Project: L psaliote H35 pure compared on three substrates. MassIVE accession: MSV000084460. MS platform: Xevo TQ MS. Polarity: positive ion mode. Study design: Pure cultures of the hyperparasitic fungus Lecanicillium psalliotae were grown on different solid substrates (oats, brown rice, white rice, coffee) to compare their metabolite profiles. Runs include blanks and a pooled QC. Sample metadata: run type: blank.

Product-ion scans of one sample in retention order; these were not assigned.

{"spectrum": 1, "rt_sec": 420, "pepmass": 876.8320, "mzs": [595.467, 596.469, 300.196, 613.497, 147.115, 259.231, 521.429, 599.474, 317.252, 540.445], "intensities": [1000, 392, 235, 176, 162, 141, 136, 129, 124, 124]}

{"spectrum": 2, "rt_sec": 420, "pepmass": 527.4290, "mzs": [160.078, 188.070, 205.094, 340.359, 176.071, 161.079, 527.427, 405.204, 187.086, 500.883], "intensities": [1000, 931, 282, 212, 185, 181, 177, 157, 152, 121]}

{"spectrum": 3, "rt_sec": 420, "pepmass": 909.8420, "mzs": [613.467, 653.469, 158.104, 613.487, 410.355, 615.505, 654.470, 631.481, 463.370, 259.214], "intensities": [1000, 984, 372, 353, 254, 248, 242, 229, 205, 192]}

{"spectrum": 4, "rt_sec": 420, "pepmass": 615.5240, "mzs": [306.279, 599.502, 336.328, 577.397, 189.090, 341.211, 541.467, 541.439, 249.168, 599.441], "intensities": [1000, 975, 848, 822, 797, 772, 761, 723, 696, 696]}

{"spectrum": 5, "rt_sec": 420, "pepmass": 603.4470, "mzs": [264.112, 277.157, 287.156, 246.229, 557.353, 263.184, 327.198, 249.173, 557.396, 574.554], "intensities": [1000, 652, 591, 565, 431, 409, 396, 374, 287, 287]}

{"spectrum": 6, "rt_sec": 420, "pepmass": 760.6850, "mzs": [498.377, 480.366, 499.383, 184.071, 236.147, 500.393, 497.364, 496.366, 482.377, 481.378], "intensities": [1000, 240, 232, 165, 120, 116, 68, 62, 50, 49]}

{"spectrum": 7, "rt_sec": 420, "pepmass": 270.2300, "mzs": [158.158, 230.143, 197.128, 149.128, 228.099, 236.127, 174.095, 170.100, 196.120, 197.083], "intensities": [1000, 694, 276, 216, 179, 157, 134, 104, 104, 97]}

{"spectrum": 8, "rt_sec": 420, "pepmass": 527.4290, "mzs": [188.072, 160.076, 340.351, 176.070, 499.417, 405.200, 500.429, 132.080, 187.086, 482.400], "intensities": [1000, 777, 174, 141, 126, 112, 81, 78, 75, 69]}

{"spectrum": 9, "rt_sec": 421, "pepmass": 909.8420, "mzs": [600.387, 653.473, 613.485, 429.335, 334.122, 322.123, 614.477, 131.083, 514.134, 654.469], "intensities": [1000, 939, 735, 548, 460, 453, 419, 416, 365, 350]}

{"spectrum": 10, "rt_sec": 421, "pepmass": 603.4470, "mzs": [277.160, 267.173, 277.213, 349.160, 557.397, 589.414, 209.122, 249.161, 585.435, 589.464], "intensities": [1000, 465, 424, 403, 390, 378, 316, 306, 299, 274]}

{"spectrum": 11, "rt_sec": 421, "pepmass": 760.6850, "mzs": [498.377, 480.365, 499.382, 500.394, 184.072, 236.149, 758.592, 481.382, 482.366, 672.516], "intensities": [1000, 380, 298, 239, 193, 104, 60, 57, 46, 45]}

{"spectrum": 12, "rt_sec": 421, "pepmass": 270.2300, "mzs": [270.229, 176.154, 104.072, 229.066, 173.140, 210.073, 155.078, 230.165, 185.130, 177.072], "intensities": [1000, 617, 466, 274, 260, 247, 219, 192, 178, 175]}

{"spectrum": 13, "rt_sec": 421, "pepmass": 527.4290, "mzs": [188.070, 160.076, 405.207, 340.361, 176.064, 499.417, 189.076, 169.050, 161.079, 161.063], "intensities": [1000, 619, 247, 229, 226, 162, 151, 139, 135, 121]}

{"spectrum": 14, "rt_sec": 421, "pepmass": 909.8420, "mzs": [653.479, 497.293, 613.476, 614.485, 95.086, 698.492, 867.547, 163.153, 595.486, 733.219], "intensities": [1000, 963, 845, 634, 360, 292, 292, 286, 236, 236]}

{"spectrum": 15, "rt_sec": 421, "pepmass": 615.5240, "mzs": [309.185, 133.084, 308.284, 145.098, 338.110, 258.230, 583.433, 597.483, 327.201, 123.120], "intensities": [1000, 806, 799, 739, 515, 485, 485, 476, 455, 440]}

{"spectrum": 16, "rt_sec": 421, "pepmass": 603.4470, "mzs": [589.430, 309.185, 211.115, 194.107, 295.234, 313.214, 350.075, 575.406, 267.175, 557.403], "intensities": [1000, 917, 815, 691, 681, 681, 618, 598, 433, 431]}

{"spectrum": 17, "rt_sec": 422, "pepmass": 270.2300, "mzs": [231.119, 215.098, 199.135, 177.122, 149.133, 251.137, 252.186, 158.151, 158.141, 172.089], "intensities": [1000, 794, 441, 397, 337, 265, 250, 224, 222, 219]}

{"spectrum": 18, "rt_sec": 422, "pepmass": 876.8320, "mzs": [595.470, 597.485, 131.085, 596.466, 596.488, 694.557, 593.453, 611.462, 521.429, 265.256], "intensities": [1000, 854, 644, 520, 385, 301, 270, 258, 225, 182]}

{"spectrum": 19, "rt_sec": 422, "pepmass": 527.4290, "mzs": [188.069, 405.202, 160.078, 189.072, 499.424, 176.067, 205.098, 187.083, 341.362, 348.291], "intensities": [1000, 650, 409, 378, 289, 285, 283, 243, 187, 179]}

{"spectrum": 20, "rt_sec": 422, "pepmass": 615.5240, "mzs": [135.125, 335.264, 508.265, 295.176, 544.477, 109.101, 235.152, 522.396, 117.090, 406.137], "intensities": [1000, 935, 516, 432, 426, 387, 329, 329, 290, 290]}

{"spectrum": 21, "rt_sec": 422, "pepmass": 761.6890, "mzs": [498.378, 499.385, 480.364, 500.394, 481.369, 236.147, 501.400, 482.379, 500.352, 185.072], "intensities": [1000, 297, 291, 251, 193, 85, 55, 51, 39, 32]}

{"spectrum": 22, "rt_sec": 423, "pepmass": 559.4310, "mzs": [145.064, 277.160, 276.266, 146.066, 279.172, 290.287, 278.159, 259.242, 183.077, 382.321], "intensities": [1000, 343, 275, 117, 89, 88, 87, 84, 70, 63]}

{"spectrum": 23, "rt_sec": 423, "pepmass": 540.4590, "mzs": [133.087, 177.095, 89.061, 327.199, 276.269, 226.056, 177.109, 283.166, 522.492, 160.074], "intensities": [1000, 505, 497, 284, 217, 192, 185, 175, 161, 127]}

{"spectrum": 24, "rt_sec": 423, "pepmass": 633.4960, "mzs": [631.503, 529.437, 354.279, 321.241, 135.079, 321.255, 117.067, 200.070, 595.368, 377.260], "intensities": [1000, 875, 750, 738, 719, 680, 656, 656, 656, 632]}

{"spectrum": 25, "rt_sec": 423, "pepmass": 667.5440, "mzs": [313.218, 337.282, 337.265, 387.254, 314.221, 665.464, 295.209, 315.218, 109.102, 508.340], "intensities": [1000, 252, 203, 179, 159, 126, 115, 114, 107, 86]}

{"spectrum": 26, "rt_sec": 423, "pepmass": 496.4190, "mzs": [89.059, 283.180, 133.086, 160.075, 236.154, 435.203, 283.163, 177.107, 239.146, 236.141], "intensities": [1000, 773, 761, 361, 203, 172, 170, 146, 141, 108]}

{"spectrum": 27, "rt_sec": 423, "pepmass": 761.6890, "mzs": [498.378, 480.368, 499.381, 500.373, 500.394, 236.155, 482.384, 501.401, 481.373, 236.140], "intensities": [1000, 378, 264, 199, 182, 94, 86, 77, 67, 49]}

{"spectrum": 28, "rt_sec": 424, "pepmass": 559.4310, "mzs": [145.065, 277.159, 276.270, 146.068, 278.164, 259.242, 427.318, 249.125, 544.514, 259.145], "intensities": [1000, 415, 112, 73, 72, 51, 50, 49, 48, 41]}

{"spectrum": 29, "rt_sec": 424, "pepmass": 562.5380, "mzs": [276.270, 290.283, 544.500, 259.244, 309.181, 277.274, 524.403, 350.305, 123.122, 277.253], "intensities": [1000, 521, 339, 338, 244, 211, 209, 205, 181, 148]}

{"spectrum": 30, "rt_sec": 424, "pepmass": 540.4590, "mzs": [133.086, 327.202, 89.057, 177.114, 160.074, 276.266, 221.096, 327.183, 284.285, 176.086], "intensities": [1000, 860, 714, 604, 379, 373, 280, 252, 249, 248]}

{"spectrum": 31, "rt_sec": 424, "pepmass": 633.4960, "mzs": [633.495, 321.237, 595.378, 81.069, 259.232, 300.144, 463.156, 133.097, 276.268, 149.136], "intensities": [1000, 131, 124, 82, 79, 77, 65, 60, 57, 53]}

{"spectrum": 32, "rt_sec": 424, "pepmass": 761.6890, "mzs": [498.377, 480.365, 499.382, 500.388, 236.150, 481.372, 184.073, 501.391, 482.379, 500.419], "intensities": [1000, 439, 312, 232, 178, 101, 92, 72, 58, 28]}

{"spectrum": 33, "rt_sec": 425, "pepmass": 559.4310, "mzs": [145.065, 277.159, 276.263, 146.067, 278.159, 279.173, 183.080, 249.129, 235.114, 427.324], "intensities": [1000, 581, 185, 99, 98, 73, 70, 65, 54, 53]}

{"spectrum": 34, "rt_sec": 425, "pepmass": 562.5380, "mzs": [276.266, 145.066, 382.337, 259.241, 290.281, 146.067, 287.288, 286.275, 91.051, 249.120], "intensities": [1000, 394, 339, 241, 224, 223, 219, 211, 192, 143]}

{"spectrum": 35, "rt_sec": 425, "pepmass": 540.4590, "mzs": [89.060, 133.089, 177.118, 327.205, 290.288, 160.074, 327.191, 195.117, 258.110, 204.068], "intensities": [1000, 982, 525, 509, 481, 375, 335, 319, 300, 288]}

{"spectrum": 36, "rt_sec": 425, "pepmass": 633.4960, "mzs": [546.374, 313.275, 151.116, 149.136, 439.148, 378.268, 393.237, 149.058, 259.205, 315.280], "intensities": [1000, 957, 892, 674, 652, 631, 587, 543, 522, 500]}

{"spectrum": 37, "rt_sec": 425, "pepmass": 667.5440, "mzs": [313.218, 295.207, 314.221, 337.266, 667.536, 387.255, 569.586, 91.061, 650.485, 225.122], "intensities": [1000, 308, 272, 223, 175, 155, 124, 113, 105, 95]}

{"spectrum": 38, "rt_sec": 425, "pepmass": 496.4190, "mzs": [133.084, 89.058, 160.073, 283.174, 236.139, 480.369, 458.319, 132.044, 177.098, 284.172], "intensities": [1000, 789, 555, 406, 264, 196, 128, 119, 94, 89]}

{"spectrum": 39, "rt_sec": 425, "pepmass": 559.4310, "mzs": [145.065, 277.158, 278.162, 276.269, 183.082, 146.067, 279.174, 249.128, 235.108, 135.119], "intensities": [1000, 463, 82, 79, 68, 58, 55, 43, 36, 32]}

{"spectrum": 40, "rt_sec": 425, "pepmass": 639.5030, "mzs": [601.466, 569.406, 362.260, 558.419, 384.225, 591.430, 331.151, 295.183, 264.080, 194.114], "intensities": [1000, 814, 620, 612, 432, 369, 340, 328, 321, 286]}

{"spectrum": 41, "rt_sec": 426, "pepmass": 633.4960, "mzs": [380.088, 616.509, 377.260, 591.395, 493.195, 362.234, 197.145, 251.161, 165.087, 372.173], "intensities": [1000, 662, 610, 533, 454, 415, 389, 389, 363, 363]}

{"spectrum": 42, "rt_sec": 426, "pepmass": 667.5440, "mzs": [313.223, 295.213, 314.220, 337.266, 387.258, 205.158, 277.195, 665.499, 163.111, 649.481], "intensities": [1000, 230, 212, 150, 124, 93, 80, 73, 69, 67]}

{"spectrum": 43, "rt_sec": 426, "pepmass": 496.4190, "mzs": [89.059, 133.086, 480.366, 283.183, 423.330, 160.074, 283.167, 408.424, 177.111, 236.158], "intensities": [1000, 961, 439, 392, 329, 309, 225, 162, 143, 132]}

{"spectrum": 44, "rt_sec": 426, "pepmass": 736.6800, "mzs": [474.379, 498.379, 475.379, 456.367, 480.367, 236.149, 499.384, 457.369, 736.686], "intensities": [1000, 349, 288, 281, 217, 128, 89, 73, 54]}

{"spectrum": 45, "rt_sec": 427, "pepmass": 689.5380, "mzs": [640.500, 689.542, 671.475, 353.213, 639.500, 146.026, 409.224, 257.109, 410.232, 338.279], "intensities": [1000, 416, 416, 344, 250, 180, 155, 132, 111, 103]}

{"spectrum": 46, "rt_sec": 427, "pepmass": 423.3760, "mzs": [245.140, 135.118, 287.280, 147.115, 109.099, 189.175, 299.268, 106.073, 368.268, 149.137], "intensities": [1000, 878, 794, 775, 723, 719, 598, 589, 570, 495]}

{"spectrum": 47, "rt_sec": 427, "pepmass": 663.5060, "mzs": [313.222, 645.469, 648.484, 337.270, 495.267, 631.451, 533.367, 311.213, 167.089, 623.438], "intensities": [1000, 942, 884, 827, 805, 701, 621, 563, 529, 458]}

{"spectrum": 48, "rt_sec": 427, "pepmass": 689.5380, "mzs": [640.495, 671.468, 672.473, 641.488, 353.217, 639.505, 409.237, 353.203, 641.525, 411.233], "intensities": [1000, 421, 263, 150, 131, 124, 107, 100, 85, 82]}

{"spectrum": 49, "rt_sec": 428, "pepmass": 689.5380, "mzs": [640.497, 641.498, 639.498, 671.458, 456.345, 672.470, 353.217, 649.471, 353.201, 624.465], "intensities": [1000, 376, 329, 287, 240, 158, 144, 144, 106, 100]}

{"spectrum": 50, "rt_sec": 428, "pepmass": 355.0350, "mzs": [315.228, 330.048, 281.153, 191.077, 296.300, 73.050, 213.099, 316.237, 165.164, 103.075], "intensities": [1000, 277, 143, 130, 126, 122, 118, 84, 80, 71]}

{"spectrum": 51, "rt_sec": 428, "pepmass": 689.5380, "mzs": [640.507, 641.502, 671.470, 353.212, 671.496, 639.496, 649.433, 409.239, 672.464, 642.530], "intensities": [1000, 652, 599, 333, 197, 188, 156, 155, 149, 127]}

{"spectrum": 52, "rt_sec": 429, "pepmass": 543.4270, "mzs": [176.070, 193.096, 203.082, 221.091, 515.416, 174.057, 175.088, 516.416, 204.065, 177.070], "intensities": [1000, 625, 540, 519, 388, 251, 242, 156, 140, 134]}

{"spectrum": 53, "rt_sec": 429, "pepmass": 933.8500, "mzs": [637.481, 638.479, 653.477, 639.515, 638.501, 319.224, 853.740, 625.510, 654.601, 873.659], "intensities": [1000, 603, 529, 485, 231, 158, 143, 128, 128, 120]}

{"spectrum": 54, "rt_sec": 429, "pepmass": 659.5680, "mzs": [482.315, 618.428, 525.286, 230.116, 629.487, 303.138, 184.139, 535.990, 320.221, 265.151], "intensities": [1000, 953, 875, 687, 594, 547, 484, 438, 391, 375]}

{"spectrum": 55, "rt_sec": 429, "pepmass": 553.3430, "mzs": [242.080, 513.333, 109.061, 241.093, 217.049, 243.075, 311.293, 488.351, 510.339, 511.394], "intensities": [1000, 177, 149, 126, 109, 99, 96, 78, 68, 63]}

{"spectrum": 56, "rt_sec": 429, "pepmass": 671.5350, "mzs": [583.398, 584.422, 584.389, 531.369, 445.296, 654.479, 655.480, 656.453, 457.294, 229.087], "intensities": [1000, 286, 278, 264, 260, 243, 237, 189, 184, 164]}

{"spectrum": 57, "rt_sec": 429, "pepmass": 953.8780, "mzs": [242.141, 137.134, 951.715, 349.110, 599.501, 337.226, 818.615, 277.224, 655.486, 674.501], "intensities": [1000, 429, 429, 424, 282, 264, 239, 233, 215, 209]}

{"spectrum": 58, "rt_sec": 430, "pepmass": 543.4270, "mzs": [176.070, 203.081, 193.096, 221.092, 543.423, 174.053, 175.085, 497.423, 515.426, 177.077], "intensities": [1000, 600, 585, 574, 343, 276, 267, 172, 151, 90]}

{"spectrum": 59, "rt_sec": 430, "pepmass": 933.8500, "mzs": [653.477, 637.491, 804.537, 638.482, 644.459, 639.485, 359.174, 637.466, 560.297, 435.313], "intensities": [1000, 673, 308, 300, 289, 261, 241, 210, 170, 162]}

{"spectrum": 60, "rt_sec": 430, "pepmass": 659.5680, "mzs": [607.388, 517.436, 305.180, 284.008, 607.409, 121.103, 616.444, 376.256, 324.093, 551.340], "intensities": [1000, 577, 457, 370, 345, 313, 294, 283, 272, 250]}

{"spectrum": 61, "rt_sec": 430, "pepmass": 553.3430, "mzs": [242.079, 513.329, 553.343, 259.106, 230.093, 551.501, 471.061, 160.083, 204.152, 514.350], "intensities": [1000, 197, 169, 161, 132, 124, 104, 93, 87, 72]}

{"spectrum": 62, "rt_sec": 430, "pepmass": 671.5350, "mzs": [583.402, 335.221, 391.247, 657.460, 431.274, 584.390, 119.089, 584.418, 653.488, 653.459], "intensities": [1000, 660, 271, 252, 248, 233, 191, 182, 164, 162]}

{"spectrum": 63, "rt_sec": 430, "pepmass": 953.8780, "mzs": [657.491, 671.489, 353.236, 673.462, 655.491, 889.554, 600.500, 673.493, 349.202, 836.638], "intensities": [1000, 897, 700, 652, 597, 561, 524, 523, 414, 378]}

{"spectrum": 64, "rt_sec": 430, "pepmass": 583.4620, "mzs": [277.162, 309.186, 565.438, 145.064, 533.402, 277.150, 195.116, 249.127, 239.144, 565.416], "intensities": [1000, 895, 712, 632, 557, 549, 473, 446, 428, 416]}

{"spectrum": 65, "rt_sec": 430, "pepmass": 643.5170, "mzs": [362.267, 603.503, 569.417, 602.518, 615.362, 267.173, 379.143, 125.092, 641.504, 295.170], "intensities": [1000, 1000, 912, 884, 681, 594, 580, 492, 492, 491]}

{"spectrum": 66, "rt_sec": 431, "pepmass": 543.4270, "mzs": [176.072, 193.097, 221.092, 203.080, 515.414, 204.081, 497.413, 174.051, 276.264, 472.324], "intensities": [1000, 987, 909, 625, 510, 438, 315, 177, 162, 158]}

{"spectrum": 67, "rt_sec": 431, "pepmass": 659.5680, "mzs": [642.483, 402.329, 194.053, 264.124, 495.247, 282.201, 649.379, 341.178, 420.219, 543.387], "intensities": [1000, 836, 746, 691, 673, 636, 600, 545, 455, 455]}

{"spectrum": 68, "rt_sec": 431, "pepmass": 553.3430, "mzs": [242.082, 513.325, 241.093, 242.097, 242.069, 514.337, 251.158, 206.109, 513.346, 243.082], "intensities": [1000, 758, 751, 673, 598, 529, 413, 392, 388, 363]}

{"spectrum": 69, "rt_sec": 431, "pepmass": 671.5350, "mzs": [583.394, 584.394, 671.529, 391.256, 335.221, 597.422, 487.328, 418.278, 393.265, 371.204], "intensities": [1000, 354, 294, 279, 243, 205, 195, 164, 150, 147]}

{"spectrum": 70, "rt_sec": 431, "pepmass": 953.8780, "mzs": [229.156, 671.472, 639.509, 624.467, 801.591, 252.151, 855.594, 135.120, 859.322, 658.424], "intensities": [1000, 690, 506, 403, 391, 322, 322, 310, 299, 265]}

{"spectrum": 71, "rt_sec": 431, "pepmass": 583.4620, "mzs": [277.158, 309.185, 249.162, 295.173, 565.421, 533.395, 221.132, 566.425, 249.129, 295.159], "intensities": [1000, 637, 568, 446, 432, 372, 298, 280, 276, 265]}

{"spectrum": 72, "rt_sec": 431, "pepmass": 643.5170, "mzs": [265.118, 643.515, 605.440, 187.149, 323.177, 145.064, 169.110, 362.253, 604.449, 611.415], "intensities": [1000, 775, 642, 629, 518, 481, 457, 420, 420, 407]}

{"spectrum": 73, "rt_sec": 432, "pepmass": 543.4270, "mzs": [176.070, 503.354, 221.092, 203.081, 174.056, 193.095, 515.413, 516.410, 276.275, 204.067], "intensities": [1000, 543, 513, 408, 380, 370, 340, 213, 213, 167]}

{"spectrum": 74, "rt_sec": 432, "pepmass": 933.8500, "mzs": [637.477, 653.470, 639.493, 337.278, 639.526, 293.214, 653.446, 874.664, 860.437, 599.443], "intensities": [1000, 589, 252, 245, 219, 210, 167, 147, 133, 129]}

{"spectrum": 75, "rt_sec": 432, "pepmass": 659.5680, "mzs": [350.145, 349.379, 349.252, 405.350, 278.168, 620.527, 321.261, 575.414, 155.085, 407.233], "intensities": [1000, 870, 722, 704, 667, 667, 519, 519, 500, 500]}

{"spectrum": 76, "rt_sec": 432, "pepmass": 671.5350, "mzs": [583.395, 584.398, 295.161, 391.247, 333.128, 653.469, 654.487, 351.197, 669.796, 581.424], "intensities": [1000, 903, 815, 268, 255, 234, 230, 201, 163, 156]}

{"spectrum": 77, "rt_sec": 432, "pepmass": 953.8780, "mzs": [951.712, 949.355, 659.421, 605.323, 654.481, 581.480, 639.487, 657.493, 669.456, 672.487], "intensities": [1000, 975, 853, 732, 707, 683, 683, 683, 683, 659]}

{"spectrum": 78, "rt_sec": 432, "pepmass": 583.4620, "mzs": [277.158, 565.428, 309.185, 249.164, 295.170, 249.126, 533.405, 566.426, 221.132, 534.407], "intensities": [1000, 852, 736, 651, 434, 395, 373, 342, 333, 328]}

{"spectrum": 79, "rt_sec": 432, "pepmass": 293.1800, "mzs": [237.161, 209.131, 183.082, 137.060, 183.122, 213.158, 149.131, 199.148, 182.105, 208.129], "intensities": [1000, 487, 461, 436, 436, 385, 346, 346, 333, 333]}

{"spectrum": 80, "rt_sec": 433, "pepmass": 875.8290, "mzs": [595.469, 521.430, 596.471, 599.486, 597.478, 355.286, 539.457, 119.088, 337.276, 577.446], "intensities": [1000, 363, 304, 294, 185, 171, 142, 142, 133, 131]}

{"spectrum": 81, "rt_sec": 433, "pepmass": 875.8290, "mzs": [595.472, 596.478, 521.432, 597.494, 593.448, 119.085, 81.071, 539.451, 215.182, 121.102], "intensities": [1000, 375, 239, 185, 164, 146, 145, 134, 133, 132]}

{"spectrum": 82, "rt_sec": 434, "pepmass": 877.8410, "mzs": [596.477, 597.482, 595.468, 121.102, 277.203, 95.093, 521.420, 598.490, 147.113, 317.245], "intensities": [1000, 834, 660, 544, 495, 428, 378, 364, 322, 299]}

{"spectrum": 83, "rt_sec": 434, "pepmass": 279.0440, "mzs": [201.047, 193.105, 187.140, 249.158, 198.104, 224.155, 173.046, 233.124, 207.119, 169.099], "intensities": [1000, 194, 148, 140, 127, 127, 109, 106, 101, 97]}

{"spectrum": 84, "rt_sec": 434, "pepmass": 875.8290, "mzs": [595.479, 596.467, 539.442, 598.496, 521.438, 243.222, 597.467, 596.486, 539.467, 540.436], "intensities": [1000, 452, 376, 365, 353, 329, 289, 273, 259, 245]}

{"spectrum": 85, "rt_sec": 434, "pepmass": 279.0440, "mzs": [201.048, 264.141, 197.126, 173.135, 81.073, 143.083, 156.100, 222.097, 235.132, 108.086], "intensities": [1000, 186, 97, 90, 85, 81, 65, 63, 61, 58]}

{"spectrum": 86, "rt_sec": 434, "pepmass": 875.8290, "mzs": [595.469, 597.483, 594.456, 593.460, 521.423, 356.257, 596.472, 539.450, 501.405, 835.487], "intensities": [1000, 368, 254, 220, 216, 192, 190, 188, 186, 172]}

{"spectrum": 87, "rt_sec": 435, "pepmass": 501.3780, "mzs": [501.375, 468.287, 238.150, 262.148, 377.321, 145.112, 378.258, 492.776, 175.152, 389.225], "intensities": [1000, 19, 18, 15, 15, 11, 11, 11, 11, 11]}

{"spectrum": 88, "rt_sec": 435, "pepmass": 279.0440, "mzs": [201.046, 233.134, 249.163, 209.139, 123.122, 219.124, 202.064, 266.103, 143.088, 235.155], "intensities": [1000, 436, 249, 165, 142, 133, 111, 102, 89, 89]}

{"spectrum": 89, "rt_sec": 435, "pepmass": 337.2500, "mzs": [211.148, 211.161, 201.161, 213.159, 123.118, 119.084, 184.122, 207.113, 123.084, 146.108], "intensities": [1000, 507, 499, 395, 321, 259, 255, 199, 195, 180]}

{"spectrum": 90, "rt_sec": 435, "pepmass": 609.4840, "mzs": [279.169, 251.138, 311.201, 311.176, 309.181, 312.195, 591.449, 523.398, 559.400, 237.161], "intensities": [1000, 881, 667, 609, 556, 524, 460, 421, 421, 414]}

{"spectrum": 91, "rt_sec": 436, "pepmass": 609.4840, "mzs": [237.163, 578.415, 577.433, 573.416, 127.081, 223.151, 207.113, 593.444, 571.396, 353.274], "intensities": [1000, 931, 741, 636, 625, 625, 602, 549, 538, 523]}

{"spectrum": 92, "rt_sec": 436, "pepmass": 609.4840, "mzs": [279.177, 337.268, 284.173, 280.265, 251.144, 579.405, 193.103, 251.172, 559.417, 131.148], "intensities": [1000, 664, 540, 521, 495, 449, 410, 404, 397, 391]}

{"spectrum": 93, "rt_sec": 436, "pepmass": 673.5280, "mzs": [417.262, 543.381, 349.273, 255.170, 671.528, 658.486, 252.250, 392.234, 641.451, 642.434], "intensities": [1000, 756, 528, 423, 374, 337, 333, 333, 332, 301]}

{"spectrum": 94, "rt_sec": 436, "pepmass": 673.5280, "mzs": [374.235, 337.225, 356.072, 606.430, 632.423, 391.240, 486.312, 656.355, 657.390, 340.254], "intensities": [1000, 982, 839, 768, 757, 678, 678, 571, 553, 536]}

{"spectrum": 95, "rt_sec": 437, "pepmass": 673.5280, "mzs": [177.114, 105.072, 225.145, 339.245, 643.462, 673.537, 567.391, 531.403, 418.261, 642.923], "intensities": [1000, 773, 675, 625, 500, 434, 432, 409, 386, 364]}

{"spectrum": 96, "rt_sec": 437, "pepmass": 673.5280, "mzs": [87.005, 343.224, 613.479, 317.203, 333.141, 648.651, 377.305, 338.252, 223.154, 488.385], "intensities": [1000, 630, 622, 570, 341, 341, 326, 311, 259, 259]}

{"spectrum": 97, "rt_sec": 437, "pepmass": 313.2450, "mzs": [243.205, 187.148, 161.127, 145.102, 309.136, 190.155, 193.829, 229.195, 265.155, 197.140], "intensities": [1000, 905, 662, 540, 540, 500, 459, 419, 419, 392]}

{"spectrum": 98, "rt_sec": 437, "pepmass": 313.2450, "mzs": [243.206, 187.148, 145.098, 157.103, 229.197, 313.246, 123.120, 117.067, 159.116, 79.053], "intensities": [1000, 719, 605, 573, 563, 469, 386, 354, 261, 240]}

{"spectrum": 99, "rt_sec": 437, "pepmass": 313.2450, "mzs": [187.149, 243.214, 188.147, 236.145, 159.127, 123.121, 231.114, 203.173, 165.050, 187.133], "intensities": [1000, 875, 568, 568, 421, 375, 364, 341, 307, 295]}

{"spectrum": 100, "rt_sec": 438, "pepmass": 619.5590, "mzs": [528.495, 135.120, 364.166, 362.132, 342.962, 337.276, 580.408, 579.394, 221.131, 231.205], "intensities": [1000, 861, 704, 635, 626, 548, 487, 409, 391, 390]}

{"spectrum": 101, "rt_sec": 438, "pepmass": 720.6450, "mzs": [691.478, 472.351, 484.370, 535.411, 460.359, 497.387, 489.235, 689.473, 458.343, 473.370], "intensities": [1000, 601, 547, 502, 271, 218, 213, 204, 200, 169]}

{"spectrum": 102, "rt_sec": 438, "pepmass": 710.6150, "mzs": [276.267, 673.471, 531.387, 277.280, 419.775, 447.357, 368.316, 530.501, 259.248, 530.473], "intensities": [1000, 497, 281, 225, 220, 198, 187, 172, 170, 170]}

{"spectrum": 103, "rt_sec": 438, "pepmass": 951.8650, "mzs": [673.477, 657.486, 862.613, 353.233, 655.479, 214.122, 671.495, 500.329, 773.637, 934.743], "intensities": [1000, 440, 432, 357, 334, 315, 300, 287, 266, 252]}

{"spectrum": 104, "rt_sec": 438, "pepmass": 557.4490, "mzs": [175.089, 217.096, 497.411, 145.067, 277.158, 235.101, 515.409, 146.061, 156.090, 218.080], "intensities": [1000, 686, 467, 314, 308, 298, 285, 172, 136, 136]}

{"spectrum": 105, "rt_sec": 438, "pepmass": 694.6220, "mzs": [505.350, 472.275, 117.154, 460.377, 553.276, 677.525, 461.370, 652.464, 200.127, 471.346], "intensities": [1000, 882, 814, 712, 678, 661, 576, 576, 525, 525]}

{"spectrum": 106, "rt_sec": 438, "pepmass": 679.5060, "mzs": [283.251, 665.447, 664.437, 283.266, 298.276, 555.202, 293.185, 126.089, 157.094, 660.501], "intensities": [1000, 942, 609, 408, 312, 249, 242, 235, 235, 231]}

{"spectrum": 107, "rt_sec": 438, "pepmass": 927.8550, "mzs": [649.467, 829.621, 840.504, 595.492, 72.019, 373.286, 666.503, 671.479, 293.222, 637.498], "intensities": [1000, 942, 865, 808, 789, 789, 769, 769, 673, 654]}

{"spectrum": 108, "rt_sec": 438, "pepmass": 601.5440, "mzs": [309.181, 251.181, 318.127, 243.208, 223.152, 522.340, 260.121, 529.487, 359.291, 263.121], "intensities": [1000, 378, 315, 273, 259, 238, 231, 231, 224, 217]}

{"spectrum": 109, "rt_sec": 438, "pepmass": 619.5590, "mzs": [263.231, 579.402, 233.220, 235.116, 322.225, 602.491, 507.389, 342.315, 558.482, 603.448], "intensities": [1000, 1000, 722, 546, 451, 378, 353, 336, 286, 286]}

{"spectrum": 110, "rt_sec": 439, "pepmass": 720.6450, "mzs": [691.474, 692.499, 241.253, 570.420, 426.424, 454.365, 438.299, 614.491, 470.340, 472.380], "intensities": [1000, 378, 332, 290, 286, 258, 244, 235, 231, 231]}

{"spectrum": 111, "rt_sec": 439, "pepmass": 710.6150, "mzs": [276.268, 530.495, 277.267, 531.504, 446.358, 368.312, 548.515, 673.461, 532.522, 280.263], "intensities": [1000, 235, 173, 162, 147, 135, 122, 120, 117, 114]}

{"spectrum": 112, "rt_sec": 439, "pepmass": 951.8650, "mzs": [779.551, 671.476, 658.506, 819.505, 673.518, 673.477, 862.625, 125.135, 832.630, 932.693], "intensities": [1000, 921, 754, 627, 444, 404, 381, 349, 325, 325]}

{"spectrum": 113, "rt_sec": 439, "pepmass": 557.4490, "mzs": [217.100, 235.110, 497.413, 193.100, 515.423, 506.503, 175.092, 175.081, 146.060, 335.184], "intensities": [1000, 846, 754, 740, 708, 470, 425, 412, 381, 324]}

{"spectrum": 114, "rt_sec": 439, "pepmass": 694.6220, "mzs": [460.353, 470.349, 377.318, 261.219, 186.138, 203.156, 460.517, 337.267, 161.063, 253.199], "intensities": [1000, 624, 583, 460, 450, 378, 368, 358, 338, 327]}

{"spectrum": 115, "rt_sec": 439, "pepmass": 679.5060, "mzs": [283.265, 473.406, 662.432, 290.160, 223.150, 225.133, 499.366, 648.386, 284.270, 298.267], "intensities": [1000, 864, 566, 545, 360, 329, 319, 298, 278, 267]}

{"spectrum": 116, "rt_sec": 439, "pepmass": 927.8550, "mzs": [875.711, 251.176, 495.361, 536.262, 67.055, 750.599, 312.262, 337.232, 430.097, 599.464], "intensities": [1000, 905, 833, 833, 762, 738, 691, 619, 571, 548]}

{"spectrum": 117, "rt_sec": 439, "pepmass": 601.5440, "mzs": [337.281, 441.238, 145.026, 366.270, 253.193, 111.082, 565.379, 236.119, 155.084, 583.434], "intensities": [1000, 736, 639, 611, 583, 514, 486, 431, 403, 389]}

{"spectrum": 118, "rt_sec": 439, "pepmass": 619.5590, "mzs": [308.299, 562.523, 603.448, 466.362, 600.526, 275.268, 345.265, 585.463, 601.495, 262.177], "intensities": [1000, 900, 800, 757, 683, 657, 628, 614, 597, 557]}
